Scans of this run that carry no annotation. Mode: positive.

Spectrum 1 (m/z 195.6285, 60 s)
<peaks>
- 174.983, 1000
- 138.955, 354
- 156.967, 238
- 120.953, 232
- 176.980, 169
- 158.969, 141
- 89.040, 130
- 134.943, 126
- 184.125, 109
- 116.997, 101
- 188.974, 101
- 166.980, 93
- 183.045, 92
- 178.058, 90
- 118.923, 89
- 172.045, 89
- 136.934, 87
- 120.044, 86
- 116.933, 83
- 127.046, 82
- 135.042, 78
- 154.986, 78
- 139.012, 76
- 167.057, 76
- 88.028, 75
- 122.957, 72
- 174.941, 72
- 55.932, 70
- 78.110, 70
- 113.936, 70
- 182.951, 70
- 154.069, 68
- 158.053, 68
- 144.931, 67
- 186.924, 66
- 178.998, 63
</peaks>

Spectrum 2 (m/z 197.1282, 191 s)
<peaks>
- 156.962, 1000
- 174.978, 561
- 138.953, 381
- 176.979, 326
- 140.959, 258
- 164.955, 194
- 158.972, 190
- 120.954, 180
- 175.973, 162
- 106.990, 149
- 191.945, 149
- 133.977, 131
- 154.077, 129
- 154.967, 126
- 136.936, 121
- 166.962, 119
- 116.976, 113
- 141.960, 113
- 104.958, 111
- 141.853, 111
- 172.972, 104
- 181.023, 103
- 127.940, 101
- 166.834, 101
- 151.928, 98
- 125.001, 96
- 100.936, 94
- 134.943, 91
- 155.048, 91
- 117.926, 86
- 143.044, 84
- 150.979, 84
- 77.991, 83
- 162.974, 81
- 84.960, 79
- 195.065, 79
</peaks>

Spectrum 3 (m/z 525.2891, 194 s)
<peaks>
- 525.287, 1000
- 320.383, 109
- 468.436, 95
- 344.745, 92
- 275.059, 91
- 393.839, 89
- 395.908, 86
- 450.818, 86
- 237.273, 84
- 389.884, 83
- 426.373, 80
- 102.072, 79
- 423.824, 79
- 305.248, 78
- 308.874, 78
- 368.876, 78
- 373.372, 78
- 404.847, 78
- 408.780, 78
- 482.297, 78
- 321.929, 77
- 292.906, 76
- 407.808, 75
- 290.892, 74
- 329.922, 74
- 359.811, 74
- 436.348, 72
- 440.907, 71
- 467.993, 71
- 160.988, 70
- 283.819, 69
- 293.901, 69
- 349.367, 69
- 400.495, 69
- 415.334, 69
- 465.794, 69
</peaks>

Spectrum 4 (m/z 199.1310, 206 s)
<peaks>
- 176.979, 1000
- 174.974, 712
- 156.973, 580
- 138.962, 474
- 158.975, 420
- 140.959, 177
- 175.988, 169
- 194.990, 164
- 107.052, 160
- 175.969, 159
- 98.992, 147
- 106.992, 131
- 137.062, 129
- 170.971, 129
- 110.059, 119
- 113.000, 119
- 144.085, 114
- 123.997, 112
- 168.969, 112
- 78.998, 111
- 159.034, 111
- 139.964, 109
- 100.077, 107
- 113.972, 107
- 122.953, 106
- 182.129, 106
- 179.011, 104
- 119.016, 102
- 64.047, 98
- 99.979, 96
- 120.951, 94
- 152.952, 94
- 183.075, 93
- 158.926, 91
- 146.075, 89
- 115.950, 88
</peaks>

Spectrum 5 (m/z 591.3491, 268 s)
<peaks>
- 278.191, 1000
- 279.194, 198
- 233.133, 163
- 234.138, 42
</peaks>

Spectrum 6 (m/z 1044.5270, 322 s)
<peaks>
- 129.103, 1000
- 120.084, 230
- 130.066, 205
- 136.076, 174
- 177.107, 174
- 217.097, 174
- 542.248, 154
- 796.612, 154
- 171.113, 148
- 187.073, 148
- 260.194, 147
- 274.117, 147
- 297.154, 144
- 86.098, 135
- 315.121, 135
- 277.122, 132
- 658.999, 131
- 249.125, 128
- 629.310, 128
- 696.365, 128
- 130.108, 126
- 782.797, 125
- 728.382, 122
- 229.126, 121
- 160.082, 119
- 826.519, 119
- 883.011, 119
- 924.194, 119
- 259.112, 118
- 130.085, 116
- 296.729, 116
- 715.342, 116
- 84.047, 115
- 654.320, 113
- 691.354, 113
- 155.111, 112
</peaks>

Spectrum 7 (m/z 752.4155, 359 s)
<peaks>
- 201.123, 1000
- 231.078, 912
- 474.164, 821
- 129.102, 806
- 229.117, 676
- 286.141, 631
- 159.090, 504
- 272.170, 477
- 315.127, 450
- 456.154, 420
- 86.097, 410
- 244.092, 396
- 199.186, 386
- 84.083, 381
- 226.121, 322
- 232.086, 319
- 104.056, 314
- 200.103, 314
- 359.139, 302
- 155.120, 290
- 342.205, 290
- 230.121, 287
- 101.073, 280
- 245.094, 280
- 341.181, 280
- 284.159, 278
- 183.080, 275
- 189.090, 273
- 248.106, 273
- 328.188, 273
- 377.231, 273
- 240.133, 268
- 357.175, 263
- 524.342, 263
- 653.908, 263
- 587.242, 256
</peaks>

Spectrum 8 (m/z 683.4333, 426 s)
<peaks>
- 683.433, 1000
- 387.696, 53
- 594.234, 48
- 425.938, 46
- 597.313, 46
- 520.278, 45
- 171.066, 44
- 598.310, 44
- 311.974, 43
- 409.186, 42
- 377.965, 42
- 377.200, 41
- 450.813, 41
- 186.086, 40
- 402.191, 40
- 524.786, 40
- 306.141, 40
- 268.984, 39
- 539.262, 39
- 421.212, 38
- 301.141, 38
- 331.686, 38
- 451.045, 38
- 463.839, 38
- 459.350, 37
- 418.154, 36
- 494.169, 36
- 228.097, 36
- 298.839, 36
- 321.216, 36
- 435.485, 36
- 353.174, 35
- 399.242, 34
- 560.702, 34
- 561.809, 34
- 350.884, 33
</peaks>

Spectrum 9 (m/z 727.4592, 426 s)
<peaks>
- 727.459, 1000
- 721.251, 44
- 648.744, 42
- 521.381, 38
- 627.873, 38
- 518.946, 38
- 426.870, 35
- 256.899, 34
- 500.273, 34
- 501.871, 34
- 553.574, 32
- 518.767, 31
- 391.794, 31
- 387.845, 30
- 418.857, 30
- 301.142, 30
- 396.233, 30
- 448.305, 30
- 119.088, 29
- 338.875, 29
- 519.309, 29
- 592.056, 29
- 542.327, 29
- 553.327, 29
- 592.743, 29
- 354.865, 28
- 648.883, 28
- 484.801, 28
- 540.713, 28
- 175.057, 27
- 565.769, 27
- 447.960, 27
- 599.986, 27
- 688.705, 27
- 458.971, 26
- 679.706, 26
</peaks>

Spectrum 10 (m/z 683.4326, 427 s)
<peaks>
- 683.432, 1000
- 182.980, 29
- 90.963, 28
- 629.369, 27
- 417.845, 26
- 506.021, 26
- 473.103, 26
- 226.039, 25
- 159.089, 25
- 497.339, 25
- 158.966, 24
- 557.802, 24
- 450.834, 23
- 234.927, 23
- 398.353, 23
- 558.276, 23
- 213.916, 22
- 464.006, 22
- 169.024, 22
- 243.119, 22
- 436.149, 22
- 112.121, 21
- 299.080, 20
- 322.197, 20
- 441.208, 20
- 442.206, 20
- 226.069, 20
- 342.894, 20
- 449.831, 20
- 494.797, 20
- 188.153, 20
- 542.809, 20
- 665.897, 20
- 470.847, 19
- 480.182, 19
- 488.762, 19
</peaks>

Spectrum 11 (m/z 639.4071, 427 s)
<peaks>
- 639.407, 1000
- 357.236, 37
- 301.142, 35
- 112.058, 34
- 512.086, 32
- 199.098, 30
- 261.039, 23
- 287.143, 23
- 589.287, 22
- 356.230, 22
- 453.815, 22
- 562.290, 21
- 359.211, 21
- 453.282, 21
- 388.856, 21
- 406.977, 21
- 371.883, 20
- 413.888, 20
- 452.782, 20
- 493.785, 19
- 506.786, 19
- 621.157, 19
- 410.873, 19
- 504.766, 19
- 264.901, 19
- 305.884, 19
- 328.234, 19
- 365.149, 19
- 426.832, 19
- 427.338, 19
- 358.206, 18
- 602.018, 18
- 375.187, 18
- 389.860, 18
- 449.805, 18
- 533.135, 18
</peaks>

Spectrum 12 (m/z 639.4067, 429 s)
<peaks>
- 639.407, 1000
- 357.235, 57
- 339.221, 49
- 434.772, 35
- 527.678, 33
- 129.105, 30
- 553.308, 30
- 442.863, 29
- 539.078, 29
- 371.174, 28
- 358.390, 28
- 341.898, 27
- 364.844, 27
- 462.830, 27
- 215.090, 26
- 384.681, 26
- 370.187, 26
- 127.040, 25
- 285.130, 24
- 311.213, 24
- 406.809, 24
- 526.441, 24
- 156.072, 23
- 593.741, 23
- 595.408, 23
- 163.114, 23
- 328.663, 23
- 316.145, 22
- 400.865, 22
- 555.162, 22
- 620.459, 22
- 597.783, 21
- 580.724, 20
- 601.375, 20
- 283.267, 20
- 322.215, 20
</peaks>

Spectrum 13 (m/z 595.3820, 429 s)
<peaks>
- 595.382, 1000
- 129.100, 30
- 301.141, 27
- 332.190, 24
- 220.089, 23
- 336.049, 23
- 398.865, 23
- 406.922, 22
- 295.195, 21
- 346.242, 21
- 428.243, 21
- 156.072, 21
- 313.207, 21
- 487.432, 21
- 310.953, 20
- 302.874, 20
- 430.954, 20
- 136.936, 20
- 359.208, 20
- 386.824, 20
- 510.275, 20
- 173.132, 19
- 143.028, 19
- 552.785, 19
- 327.000, 19
- 552.874, 18
- 217.086, 18
- 314.220, 18
- 428.258, 18
- 514.239, 18
- 293.901, 18
- 293.983, 18
- 327.191, 18
- 508.135, 18
- 549.388, 18
- 580.389, 18
</peaks>

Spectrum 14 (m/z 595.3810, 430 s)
<peaks>
- 595.382, 1000
- 246.108, 59
- 345.238, 55
- 313.209, 50
- 266.902, 48
- 319.220, 46
- 361.162, 43
- 316.206, 42
- 155.078, 42
- 393.318, 42
- 400.857, 41
- 504.271, 41
- 526.565, 41
- 540.783, 41
- 111.039, 40
- 243.142, 40
- 273.174, 40
- 469.232, 40
- 434.876, 39
- 279.336, 39
- 315.128, 39
- 509.032, 39
- 397.164, 38
- 236.172, 37
- 301.142, 37
- 385.204, 37
- 423.349, 37
- 337.209, 36
- 425.832, 36
- 562.762, 36
- 409.158, 35
- 159.094, 35
- 199.096, 35
- 228.100, 35
- 411.829, 35
- 420.328, 35
</peaks>

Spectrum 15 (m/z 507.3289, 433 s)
<peaks>
- 507.328, 1000
- 357.169, 120
- 337.187, 78
- 450.489, 74
- 355.201, 70
- 479.781, 70
- 315.866, 70
- 149.026, 68
- 171.061, 63
- 215.026, 63
- 331.118, 63
- 335.066, 62
- 205.095, 61
- 324.861, 61
- 372.842, 61
- 276.168, 60
- 468.238, 59
- 405.824, 58
- 127.042, 57
- 230.116, 57
- 243.118, 57
- 298.891, 56
- 389.802, 55
- 214.924, 54
- 232.084, 54
- 281.200, 54
- 305.863, 54
- 341.406, 53
- 359.842, 53
- 263.202, 51
- 458.827, 51
- 326.189, 50
- 329.879, 50
- 342.836, 50
- 400.320, 50
- 246.886, 48
</peaks>

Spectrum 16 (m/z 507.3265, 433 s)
<peaks>
- 507.326, 1000
- 357.232, 108
- 301.136, 104
- 357.169, 100
- 218.097, 93
- 84.081, 89
- 326.375, 88
- 171.064, 86
- 356.876, 85
- 95.087, 83
- 174.033, 82
- 240.916, 79
- 330.016, 77
- 214.929, 74
- 369.869, 74
- 497.902, 74
- 291.921, 73
- 332.317, 73
- 346.227, 73
- 494.824, 73
- 341.170, 72
- 149.028, 71
- 156.077, 71
- 472.278, 71
- 207.024, 69
- 323.243, 69
- 329.884, 69
- 338.027, 69
- 421.186, 69
- 446.905, 69
- 155.063, 68
- 321.210, 68
- 352.868, 68
- 435.975, 68
- 439.166, 68
- 471.820, 68
</peaks>

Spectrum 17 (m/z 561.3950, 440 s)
<peaks>
- 561.396, 1000
- 498.787, 107
- 276.136, 104
- 391.346, 95
- 234.933, 94
- 421.760, 89
- 424.320, 89
- 269.908, 87
- 476.478, 83
- 278.204, 80
- 457.321, 76
- 293.887, 75
- 434.349, 75
- 305.842, 74
- 375.034, 74
- 426.181, 74
- 291.225, 72
- 339.215, 71
- 302.141, 70
- 458.031, 70
- 263.070, 66
- 301.136, 65
- 371.159, 65
- 321.236, 64
- 511.127, 64
- 352.876, 63
- 422.814, 63
- 493.989, 63
- 220.937, 62
- 322.058, 62
- 342.880, 62
- 408.845, 62
- 329.110, 60
- 265.086, 59
- 293.182, 59
- 312.863, 59
</peaks>

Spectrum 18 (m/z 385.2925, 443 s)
<peaks>
- 385.293, 1000
- 327.227, 214
- 172.944, 131
- 292.903, 117
- 355.211, 114
- 327.198, 110
- 290.991, 108
- 133.120, 105
- 324.326, 105
- 337.206, 102
- 203.095, 99
- 133.100, 98
- 290.865, 95
- 269.147, 92
- 237.126, 91
- 181.055, 89
- 229.071, 88
- 367.190, 88
- 156.985, 86
- 222.135, 86
- 278.867, 86
- 315.132, 86
- 220.190, 83
- 223.099, 83
- 129.096, 82
- 235.122, 82
- 338.228, 82
- 340.229, 82
- 325.324, 80
- 297.199, 79
- 323.265, 77
- 149.135, 76
- 157.090, 76
- 299.200, 76
- 225.042, 73
- 358.233, 73
</peaks>

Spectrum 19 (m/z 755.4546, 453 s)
<peaks>
- 755.455, 1000
- 244.094, 708
- 201.125, 685
- 231.081, 555
- 286.138, 512
- 86.098, 455
- 189.083, 451
- 187.144, 447
- 474.164, 445
- 229.119, 424
- 129.102, 409
- 284.162, 342
- 494.259, 326
- 359.135, 296
- 458.139, 288
- 457.145, 286
- 298.104, 282
- 297.173, 278
- 161.094, 263
- 315.124, 255
- 587.250, 255
- 215.141, 248
- 456.161, 248
- 159.099, 246
- 183.112, 246
- 213.068, 232
- 483.282, 232
- 328.194, 217
- 385.198, 215
- 173.128, 213
- 302.170, 211
- 330.171, 207
- 475.164, 207
- 341.129, 205
- 227.180, 203
- 551.279, 203
</peaks>

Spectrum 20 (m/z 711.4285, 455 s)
<peaks>
- 711.431, 1000
- 708.486, 170
- 688.708, 106
- 707.501, 106
- 450.831, 96
- 54.957, 93
- 107.080, 93
- 622.050, 93
- 572.704, 91
- 521.000, 90
- 446.805, 88
- 248.212, 87
- 646.896, 87
- 599.758, 84
- 302.206, 83
- 625.719, 83
- 663.115, 83
- 384.237, 81
- 387.196, 81
- 426.916, 81
- 596.816, 81
- 343.210, 80
- 391.330, 80
- 447.225, 80
- 681.641, 78
- 267.106, 77
- 396.831, 77
- 522.013, 77
- 558.389, 77
- 287.114, 75
- 376.853, 75
- 426.513, 75
- 428.964, 75
- 594.720, 75
- 447.069, 74
- 465.837, 74
</peaks>

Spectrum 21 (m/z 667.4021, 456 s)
<peaks>
- 667.400, 1000
- 587.769, 90
- 314.169, 77
- 648.190, 76
- 235.140, 73
- 337.198, 72
- 344.192, 72
- 643.356, 72
- 665.492, 67
- 231.881, 66
- 323.254, 66
- 607.758, 66
- 577.619, 63
- 331.180, 62
- 484.973, 62
- 381.245, 61
- 255.061, 60
- 484.036, 59
- 581.299, 58
- 308.117, 56
- 664.465, 56
- 136.920, 55
- 349.107, 55
- 300.894, 54
- 382.986, 54
- 335.189, 52
- 585.770, 52
- 260.946, 51
- 549.774, 51
- 227.081, 49
- 269.196, 49
- 506.787, 49
- 216.062, 48
- 243.087, 48
- 279.020, 48
- 310.901, 48
</peaks>

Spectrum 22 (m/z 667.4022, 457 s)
<peaks>
- 667.403, 1000
- 664.463, 118
- 336.880, 117
- 334.131, 106
- 440.924, 106
- 454.845, 100
- 330.883, 93
- 454.803, 93
- 203.081, 90
- 358.854, 90
- 371.170, 90
- 359.053, 88
- 311.086, 87
- 324.900, 87
- 331.824, 87
- 606.730, 87
- 664.390, 85
- 291.228, 84
- 158.969, 82
- 205.035, 81
- 357.247, 81
- 455.295, 81
- 540.819, 81
- 408.933, 79
- 259.208, 76
- 262.177, 76
- 314.211, 76
- 355.154, 76
- 368.874, 76
- 420.850, 76
- 437.204, 76
- 534.858, 76
- 379.203, 72
- 396.824, 72
- 286.007, 70
- 317.306, 70
</peaks>

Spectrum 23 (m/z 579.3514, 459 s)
<peaks>
- 579.352, 1000
- 577.424, 147
- 301.141, 126
- 184.077, 95
- 204.136, 92
- 107.052, 91
- 235.034, 86
- 526.829, 85
- 258.144, 82
- 129.107, 81
- 372.992, 78
- 576.423, 78
- 120.079, 76
- 228.091, 76
- 164.937, 75
- 140.050, 74
- 312.849, 74
- 525.831, 72
- 97.986, 71
- 338.861, 71
- 361.816, 71
- 221.002, 69
- 280.230, 69
- 533.393, 69
- 235.274, 68
- 309.172, 67
- 344.229, 67
- 438.531, 66
- 459.325, 66
- 445.293, 65
- 291.242, 64
- 361.238, 64
- 498.231, 64
- 171.108, 62
- 444.291, 62
- 242.929, 61
</peaks>

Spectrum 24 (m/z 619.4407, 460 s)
<peaks>
- 619.438, 1000
- 540.008, 650
- 477.989, 541
- 455.985, 299
- 475.996, 263
- 558.014, 220
- 393.975, 203
- 373.965, 162
- 291.943, 143
- 520.000, 113
- 248.975, 103
- 288.997, 100
- 289.947, 98
- 415.971, 93
- 353.954, 90
- 269.939, 88
- 288.926, 86
- 413.977, 83
- 308.955, 80
- 159.099, 78
- 290.923, 75
- 345.244, 75
- 393.764, 75
- 541.007, 74
- 354.031, 73
- 361.011, 70
- 559.009, 70
- 105.070, 69
- 433.980, 69
- 495.997, 68
- 173.899, 66
- 185.986, 66
- 525.256, 66
- 394.980, 65
- 246.919, 64
- 331.958, 64
</peaks>

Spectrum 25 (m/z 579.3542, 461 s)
<peaks>
- 579.350, 1000
- 576.413, 216
- 301.142, 170
- 311.256, 164
- 493.240, 147
- 327.223, 115
- 577.412, 115
- 300.943, 110
- 575.514, 108
- 225.153, 107
- 323.258, 107
- 322.865, 104
- 86.097, 100
- 379.884, 94
- 577.476, 94
- 321.185, 93
- 111.008, 91
- 242.148, 91
- 268.130, 91
- 249.093, 86
- 558.765, 86
- 308.910, 84
- 354.259, 84
- 245.034, 81
- 364.726, 81
- 302.241, 80
- 371.059, 80
- 334.913, 77
- 417.849, 77
- 172.957, 76
- 297.243, 76
- 316.145, 76
- 341.108, 76
- 303.182, 74
- 357.251, 74
- 104.057, 73
</peaks>

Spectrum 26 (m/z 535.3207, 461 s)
<peaks>
- 535.325, 1000
- 285.178, 268
- 240.934, 151
- 532.403, 126
- 533.390, 121
- 449.228, 104
- 303.177, 101
- 358.229, 91
- 533.512, 91
- 446.078, 89
- 249.055, 87
- 231.954, 84
- 240.913, 84
- 319.249, 82
- 375.245, 80
- 278.897, 79
- 267.163, 77
- 285.127, 77
- 330.381, 77
- 422.920, 77
- 494.555, 74
- 348.183, 71
- 413.294, 71
- 410.196, 70
- 289.220, 69
- 304.193, 69
- 368.876, 69
- 265.102, 67
- 369.820, 66
- 209.140, 65
- 370.661, 65
- 409.178, 65
- 474.834, 65
- 199.098, 64
- 342.954, 64
- 200.067, 62
</peaks>

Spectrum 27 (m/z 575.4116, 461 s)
<peaks>
- 575.409, 1000
- 303.183, 299
- 285.177, 198
- 304.257, 103
- 360.860, 101
- 321.245, 98
- 301.143, 89
- 224.172, 75
- 348.194, 72
- 320.117, 69
- 214.166, 68
- 391.881, 68
- 526.943, 68
- 57.891, 67
- 301.081, 67
- 354.225, 67
- 308.979, 64
- 351.865, 64
- 317.210, 63
- 184.973, 62
- 462.962, 61
- 342.917, 60
- 183.102, 59
- 372.159, 58
- 430.925, 58
- 342.880, 57
- 418.305, 57
- 493.255, 57
- 89.058, 56
- 322.865, 56
- 365.239, 55
- 112.121, 54
- 273.177, 54
- 311.262, 54
- 115.057, 53
- 328.905, 52
</peaks>

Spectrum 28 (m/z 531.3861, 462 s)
<peaks>
- 531.385, 1000
- 485.082, 80
- 329.875, 76
- 197.067, 70
- 319.246, 67
- 301.177, 62
- 426.801, 61
- 204.893, 60
- 402.367, 60
- 489.598, 60
- 511.295, 60
- 174.908, 59
- 253.103, 59
- 272.947, 58
- 424.217, 58
- 246.902, 56
- 484.260, 56
- 147.079, 55
- 155.032, 55
- 267.230, 54
- 300.891, 54
- 355.874, 54
- 363.209, 54
- 509.884, 54
- 233.084, 53
- 285.197, 52
- 303.186, 52
- 369.373, 52
- 222.906, 51
- 268.101, 50
- 488.253, 50
- 254.909, 49
- 355.192, 49
- 360.679, 49
- 437.296, 48
- 183.064, 47
</peaks>

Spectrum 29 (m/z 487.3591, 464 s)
<peaks>
- 487.361, 1000
- 158.963, 114
- 222.909, 95
- 353.867, 86
- 89.058, 80
- 360.053, 79
- 302.884, 77
- 351.258, 77
- 158.058, 75
- 295.191, 74
- 187.135, 72
- 229.243, 69
- 349.074, 69
- 408.134, 69
- 140.067, 68
- 248.096, 68
- 285.087, 68
- 359.864, 68
- 426.994, 68
- 458.831, 67
- 180.927, 66
- 307.186, 64
- 227.138, 63
- 304.835, 63
- 370.918, 63
- 153.089, 62
- 445.314, 62
- 441.158, 60
- 164.922, 58
- 203.073, 58
- 344.406, 58
- 425.168, 57
- 316.931, 56
- 330.892, 53
- 363.175, 52
- 177.928, 51
</peaks>

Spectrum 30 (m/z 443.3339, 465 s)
<peaks>
- 443.334, 1000
- 316.906, 90
- 109.102, 83
- 325.212, 80
- 218.970, 79
- 202.068, 78
- 385.188, 78
- 262.912, 74
- 357.123, 73
- 378.321, 73
- 158.964, 70
- 274.005, 70
- 378.061, 69
- 197.033, 68
- 255.020, 68
- 308.909, 68
- 225.093, 65
- 323.240, 62
- 192.997, 61
- 354.248, 61
- 158.100, 59
- 189.163, 59
- 422.805, 59
- 248.870, 57
- 321.188, 57
- 177.120, 56
- 365.159, 56
- 234.087, 55
- 337.209, 55
- 394.972, 55
- 260.939, 54
- 391.806, 54
- 306.141, 52
- 396.903, 52
- 141.071, 51
- 235.126, 51
</peaks>

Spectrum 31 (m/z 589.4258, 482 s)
<peaks>
- 589.425, 1000
- 248.939, 78
- 113.059, 73
- 315.191, 73
- 273.193, 63
- 445.251, 63
- 437.283, 61
- 282.294, 60
- 301.141, 59
- 485.078, 58
- 218.065, 57
- 338.868, 57
- 216.925, 56
- 233.130, 53
- 291.245, 53
- 218.006, 52
- 312.266, 52
- 449.987, 52
- 476.534, 52
- 342.862, 51
- 175.039, 50
- 363.342, 50
- 488.319, 50
- 439.823, 49
- 291.021, 48
- 415.237, 48
- 428.848, 48
- 457.337, 48
- 303.015, 47
- 339.245, 47
- 446.779, 47
- 228.966, 46
- 324.865, 46
- 481.813, 45
- 321.239, 44
- 586.420, 44
</peaks>

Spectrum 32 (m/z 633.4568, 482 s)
<peaks>
- 633.450, 1000
- 273.183, 130
- 423.963, 128
- 353.277, 127
- 303.711, 118
- 299.197, 113
- 111.050, 112
- 304.963, 112
- 142.966, 109
- 593.431, 104
- 301.143, 102
- 392.873, 100
- 302.137, 97
- 174.931, 95
- 240.962, 95
- 459.014, 95
- 565.751, 94
- 228.885, 90
- 282.180, 90
- 374.227, 90
- 457.257, 87
- 359.230, 86
- 594.323, 86
- 421.229, 84
- 226.950, 82
- 481.765, 82
- 120.088, 79
- 219.085, 79
- 283.039, 79
- 308.839, 79
- 498.315, 77
- 234.053, 76
- 491.214, 76
- 594.754, 76
- 295.132, 72
- 337.208, 72
</peaks>

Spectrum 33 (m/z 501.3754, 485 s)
<peaks>
- 501.375, 1000
- 300.882, 109
- 158.963, 80
- 322.864, 75
- 191.038, 51
- 278.892, 49
- 226.953, 45
- 137.057, 40
- 443.039, 40
- 216.036, 39
- 335.186, 39
- 193.815, 37
- 199.109, 37
- 302.884, 37
- 401.474, 37
- 239.120, 36
- 368.292, 36
- 162.991, 35
- 206.052, 35
- 328.404, 35
- 459.478, 35
- 226.985, 34
- 320.878, 33
- 340.869, 33
- 422.801, 33
- 242.164, 33
- 271.098, 33
- 294.938, 32
- 349.230, 32
- 242.972, 31
- 209.088, 30
- 283.060, 30
- 244.925, 29
- 435.195, 29
- 356.909, 28
- 380.175, 28
</peaks>

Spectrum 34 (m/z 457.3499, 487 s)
<peaks>
- 457.350, 1000
- 90.977, 123
- 185.057, 77
- 418.218, 69
- 354.233, 68
- 303.881, 67
- 284.265, 66
- 369.216, 66
- 413.252, 66
- 345.229, 65
- 391.106, 65
- 183.990, 62
- 244.975, 62
- 251.130, 62
- 279.256, 62
- 308.833, 61
- 387.258, 61
- 219.874, 60
- 328.202, 60
- 232.835, 58
- 283.257, 58
- 357.233, 58
- 370.214, 58
- 352.869, 57
- 239.243, 54
- 320.957, 54
- 166.129, 53
- 184.884, 53
- 348.227, 53
- 355.105, 52
- 299.197, 51
- 339.245, 51
- 391.161, 51
- 135.084, 50
- 237.111, 50
- 438.228, 50
</peaks>

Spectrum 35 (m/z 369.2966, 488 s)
<peaks>
- 369.296, 1000
- 327.229, 411
- 96.922, 128
- 194.133, 128
- 183.961, 110
- 280.853, 110
- 310.298, 105
- 321.224, 103
- 328.230, 103
- 309.095, 101
- 123.118, 99
- 130.925, 99
- 198.148, 99
- 255.057, 99
- 240.925, 98
- 287.158, 96
- 350.293, 96
- 231.110, 92
- 245.189, 92
- 231.061, 90
- 349.973, 89
- 326.134, 87
- 341.130, 85
- 326.835, 83
- 321.199, 76
- 324.323, 76
- 210.047, 74
- 206.098, 73
- 301.146, 71
- 345.234, 71
- 160.814, 69
- 269.124, 69
- 296.219, 69
- 308.913, 69
- 204.986, 67
- 269.258, 66
</peaks>

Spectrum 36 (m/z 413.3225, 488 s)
<peaks>
- 413.323, 1000
- 296.757, 117
- 411.305, 114
- 136.064, 109
- 171.082, 109
- 341.968, 108
- 370.256, 108
- 244.888, 104
- 144.946, 98
- 327.072, 98
- 373.238, 98
- 123.120, 96
- 172.134, 96
- 240.888, 96
- 355.810, 95
- 143.013, 93
- 200.922, 93
- 357.229, 93
- 90.978, 91
- 369.250, 91
- 218.935, 88
- 216.108, 87
- 357.281, 87
- 191.008, 85
- 233.133, 85
- 287.168, 85
- 313.204, 85
- 147.045, 83
- 187.012, 83
- 197.094, 83
- 161.129, 82
- 242.922, 80
- 278.901, 79
- 282.865, 77
- 242.281, 75
- 320.878, 74
</peaks>

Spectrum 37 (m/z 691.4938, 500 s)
<peaks>
- 691.495, 1000
- 632.385, 78
- 327.068, 76
- 389.703, 75
- 379.260, 73
- 421.862, 69
- 529.149, 69
- 90.980, 68
- 342.872, 66
- 456.496, 65
- 164.926, 63
- 222.918, 63
- 307.116, 63
- 513.828, 63
- 448.819, 61
- 327.194, 60
- 184.884, 59
- 551.159, 59
- 584.745, 59
- 121.011, 58
- 352.241, 58
- 437.192, 58
- 304.904, 56
- 343.215, 56
- 401.271, 55
- 457.984, 54
- 322.854, 53
- 415.273, 53
- 544.807, 53
- 598.760, 53
- 197.016, 52
- 675.220, 52
- 286.915, 51
- 590.229, 51
- 361.166, 50
- 393.831, 50
</peaks>

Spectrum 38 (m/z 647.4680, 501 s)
<peaks>
- 647.467, 1000
- 106.951, 98
- 394.859, 85
- 327.243, 69
- 350.274, 69
- 278.183, 68
- 365.972, 68
- 325.284, 65
- 270.970, 63
- 470.870, 62
- 386.898, 61
- 335.273, 59
- 641.677, 59
- 446.913, 58
- 464.027, 58
- 502.789, 58
- 645.060, 57
- 224.872, 55
- 257.885, 55
- 386.972, 55
- 588.337, 55
- 291.021, 53
- 381.237, 53
- 330.684, 52
- 318.841, 51
- 163.002, 49
- 364.065, 49
- 378.297, 49
- 406.881, 49
- 174.046, 48
- 301.218, 47
- 345.221, 47
- 339.243, 45
- 506.849, 45
- 224.911, 44
- 255.061, 44
</peaks>

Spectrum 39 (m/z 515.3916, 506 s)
<peaks>
- 515.391, 1000
- 167.117, 111
- 172.072, 104
- 142.947, 98
- 468.983, 96
- 255.068, 94
- 167.081, 92
- 344.225, 91
- 223.143, 89
- 228.226, 89
- 215.104, 88
- 513.297, 88
- 399.318, 87
- 322.800, 79
- 475.237, 78
- 122.869, 77
- 91.053, 75
- 257.123, 75
- 327.874, 75
- 244.928, 74
- 201.941, 71
- 257.037, 71
- 315.188, 71
- 237.144, 68
- 283.260, 68
- 369.082, 68
- 361.997, 67
- 512.490, 67
- 256.265, 65
- 216.922, 64
- 257.068, 62
- 393.220, 62
- 293.134, 61
- 327.223, 61
- 485.270, 61
- 250.170, 60
</peaks>

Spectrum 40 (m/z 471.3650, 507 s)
<peaks>
- 471.365, 1000
- 218.937, 92
- 243.974, 73
- 128.956, 66
- 433.227, 65
- 135.007, 64
- 80.945, 62
- 279.189, 62
- 296.089, 62
- 172.998, 61
- 330.037, 58
- 422.282, 58
- 167.140, 57
- 191.035, 56
- 213.109, 56
- 311.209, 56
- 328.191, 56
- 333.245, 56
- 170.999, 53
- 278.310, 52
- 293.236, 51
- 298.361, 51
- 219.173, 50
- 333.274, 50
- 367.266, 50
- 468.414, 50
- 432.201, 47
- 452.102, 47
- 90.975, 46
- 95.085, 46
- 281.066, 46
- 331.216, 46
- 399.147, 46
- 342.258, 44
- 366.999, 44
- 469.288, 44
</peaks>

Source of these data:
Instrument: maXis
Method: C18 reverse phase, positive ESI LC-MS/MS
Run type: blank
